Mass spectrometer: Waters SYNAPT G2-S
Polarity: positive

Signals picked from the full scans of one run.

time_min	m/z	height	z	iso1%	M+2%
8.73	623.380	1.8e3	-	-	-
8.73	541.970	1.6e3	-	-	-
8.73	313.235	1.6e3	-	-	-
8.73	592.377	1.2e3	-	-	-
8.73	399.250	6.9e2	-	-	-
8.73	177.113	5.1e2	-	-	-
8.81	669.382	2.7e3	-	-	-
8.81	279.193	1.2e3	-	-	-
8.81	171.101	4.0e2	-	-	-
8.86	551.326	3.6e3	-	-	-
8.86	574.346	2.3e3	-	-	-
8.86	648.365	1.3e3	-	-	-
8.86	277.214	1.1e3	-	-	-
8.86	353.173	3.2e2	-	-	-
8.86	132.056	2.9e2	-	-	-
8.94	529.315	3.4e3	-	-	-
8.94	319.224	5.4e2	-	-	-
9.00	639.407	3.4e3	-	-	-
9.00	327.250	1.1e3	-	-	-
9.00	140.992	3.6e2	-	-	-
9.08	313.214	4.2e3	-	-	-
9.08	727.456	3.8e3	-	-	-
9.08	596.384	1.6e3	-	-	-
9.08	291.230	1.3e3	-	-	-
9.08	345.238	1.1e3	-	-	-
9.08	283.225	1.0e3	-	-	-
9.08	265.253	8.5e2	-	-	-
9.14	363.251	2.0e3	-	-	-
9.14	550.431	2.0e3	1	39	-
9.14	619.436	1.3e3	1	33	-
9.14	321.240	1.2e3	-	-	-
9.14	311.126	3.9e2	-	-	-
9.20	350.266	4.0e3	-	-	-
9.20	309.204	3.5e3	-	-	-
9.20	492.298	7.4e2	-	-	-
9.20	399.213	6.7e2	-	-	-
9.20	343.219	5.5e2	-	-	-
9.20	307.223	5.3e2	-	-	-
9.28	649.449	3.4e3	-	-	-
9.28	228.232	2.4e3	-	-	-
9.28	487.358	2.4e3	1	21	-
9.28	305.246	1.3e3	-	-	-
9.28	575.410	1.2e3	-	-	-
9.28	218.110	4.0e2	-	-	-
9.28	262.113	2.8e2	-	-	-
9.34	443.333	3.0e3	1	27	-
9.34	561.395	1.7e3	-	-	-
9.34	531.385	1.4e3	1	51	-
9.34	677.478	1.3e3	-	-	-
9.34	535.323	7.4e2	-	-	-
9.34	359.200	4.0e2	-	-	-
9.34	280.097	2.8e2	-	-	-
9.42	557.092	1.7e3	1	32	-
9.42	536.167	8.5e2	-	-	-
9.42	622.470	7.0e2	-	-	-
9.42	160.097	5.9e2	-	-	-
9.42	367.244	5.3e2	-	-	-
9.42	795.537	4.7e2	-	-	-
9.42	767.483	4.0e2	-	-	-
9.42	385.154	3.8e2	-	-	-
9.42	121.040	3.3e2	-	-	-
9.42	526.430	2.5e2	-	-	-
9.47	399.307	3.5e3	1	28	-
9.47	373.233	2.4e3	-	-	-
9.47	351.250	1.4e3	-	-	-
9.47	138.056	8.6e2	-	-	-
9.47	663.465	8.5e2	-	-	-
9.47	430.388	5.9e2	-	-	-
9.47	350.254	5.0e2	-	-	-
9.47	360.248	4.9e2	-	-	-
9.47	401.143	4.8e2	-	-	-
9.47	231.121	4.2e2	-	-	-
9.47	242.848	4.0e2	-	-	-
9.56	327.228	3.4e3	-	-	-
9.56	427.244	2.7e3	-	-	-
9.56	371.255	2.1e3	-	-	-
9.56	443.219	1.6e3	-	-	-
9.56	467.298	9.5e2	-	-	-
9.56	735.522	8.7e2	-	-	-
9.56	751.505	6.3e2	-	-	-
9.56	136.049	6.1e2	-	-	-
9.56	664.516	5.5e2	-	-	-
9.56	665.519	4.6e2	-	-	-
9.56	289.128	4.3e2	-	-	-
9.56	258.822	4.1e2	-	-	-
9.56	100.076	4.0e2	-	-	-
9.56	703.548	3.9e2	-	-	-
9.56	149.107	3.9e2	-	-	-
9.56	409.270	3.7e2	-	-	-
9.56	235.131	3.5e2	-	-	-
9.56	229.156	3.4e2	-	-	-
9.56	533.220	3.3e2	-	-	-
9.61	256.264	3.2e3	-	-	-
9.61	114.067	1.7e3	-	-	-
9.61	427.302	1.2e3	-	-	-
9.61	241.178	7.6e2	-	-	-
9.61	437.289	5.9e2	-	-	-
9.61	369.261	5.2e2	-	-	-
9.61	635.409	4.7e2	-	-	-
9.61	151.124	4.5e2	-	-	-
9.61	557.096	4.4e2	-	-	-
9.61	623.372	4.3e2	-	-	-
9.61	236.999	3.8e2	-	-	-
9.61	308.209	3.2e2	-	-	-
9.61	394.296	3.1e2	-	-	-
9.61	151.098	3.1e2	-	-	-
9.61	286.312	2.8e2	-	-	-
9.67	793.563	9.8e2	-	-	-
9.67	401.151	8.9e2	-	-	-
9.67	333.277	7.8e2	-	-	-
9.67	335.255	5.8e2	-	-	-
9.67	415.284	5.7e2	-	-	-
9.67	398.241	5.4e2	-	-	-
9.67	185.890	4.2e2	-	-	-
9.67	132.079	3.9e2	-	-	-
9.67	114.092	3.7e2	-	-	-
9.67	371.163	3.5e2	-	-	-
9.67	759.640	3.4e2	-	-	-
9.67	317.137	3.3e2	-	-	-
9.67	829.719	3.1e2	-	-	-
9.75	282.222	3.5e3	-	-	-
9.75	522.597	2.3e3	-	-	-
9.75	357.203	1.6e3	-	-	-
9.75	182.058	1.3e3	-	-	-
9.75	383.276	9.3e2	-	-	-
9.75	595.344	9.3e2	-	-	-
9.75	137.071	9.0e2	-	-	-
9.75	471.330	7.3e2	-	-	-
9.75	239.089	6.8e2	-	-	-
9.75	457.271	5.2e2	-	-	-
9.75	221.163	5.0e2	-	-	-
9.75	279.191	3.5e2	-	-	-
9.75	194.129	3.5e2	-	-	-
9.75	665.298	3.2e2	-	-	-
9.75	493.224	3.0e2	-	-	-
9.75	430.243	2.1e2	-	-	-
9.81	609.358	2.2e3	-	-	-
9.81	481.314	2.0e3	-	-	-
9.81	353.267	9.2e2	-	-	-
9.81	441.321	8.7e2	-	-	-
9.81	252.876	7.2e2	-	-	-
9.81	250.178	7.0e2	-	-	-
9.81	141.067	6.0e2	-	-	-
9.81	145.105	5.7e2	-	-	-
9.81	152.023	5.3e2	-	-	-
9.81	705.520	4.7e2	-	-	-
9.81	339.157	4.4e2	-	-	-
9.81	631.110	3.8e2	-	-	-
9.81	232.811	3.6e2	-	-	-
9.89	677.477	1.7e3	-	-	-
9.89	343.131	1.2e3	-	-	-
9.89	151.087	4.3e2	-	-	-
9.89	251.126	4.3e2	-	-	-
9.89	227.126	3.8e2	-	-	-
9.89	190.133	3.8e2	-	-	-
9.89	345.187	3.8e2	-	-	-
9.89	338.342	3.7e2	-	-	-
9.89	473.343	3.6e2	-	-	-
9.89	361.245	3.4e2	-	-	-
9.89	153.114	3.3e2	-	-	-
9.89	120.082	2.9e2	-	-	-
9.89	182.079	2.8e2	-	-	-
9.95	184.889	2.3e3	-	-	-
9.95	224.030	8.0e2	-	-	-
9.95	216.837	7.0e2	-	-	-
9.95	495.331	5.9e2	-	-	-
9.95	462.860	5.8e2	-	-	-
9.95	359.105	5.0e2	-	-	-
9.95	481.306	4.8e2	-	-	-
9.95	195.123	4.5e2	-	-	-
9.95	329.229	3.4e2	-	-	-
9.95	411.116	2.3e2	-	-	-
10.03	311.126	3.5e3	-	-	-
10.03	327.100	1.6e3	-	-	-
10.03	171.100	1.6e3	-	-	-
10.03	200.863	1.5e3	-	-	-
10.03	199.181	1.2e3	-	-	-
10.03	336.838	5.6e2	-	-	-
10.03	379.115	4.9e2	-	-	-
10.03	663.454	3.4e2	-	-	-
10.03	172.111	3.2e2	-	-	-
10.03	611.185	3.2e2	-	-	-
10.03	787.670	2.3e2	-	-	-
10.09	166.084	2.4e3	1	16	-
10.09	301.075	1.8e3	-	-	-
10.09	289.125	1.1e3	-	-	-
10.09	176.119	8.2e2	-	-	-
10.09	293.172	7.5e2	-	-	-
10.09	104.071	5.9e2	-	-	-
10.09	817.664	5.7e2	-	-	-
10.09	149.083	5.2e2	-	-	-
10.09	303.104	4.9e2	-	-	-
10.09	343.172	4.6e2	-	-	-
10.09	180.114	4.5e2	-	-	-
10.09	199.095	4.1e2	-	-	-
10.09	333.152	4.0e2	-	-	-
10.15	455.334	1.8e3	-	-	-
10.15	147.092	3.0e2	-	-	-
10.23	385.235	1.8e3	-	-	-
10.23	401.210	1.5e3	-	-	-
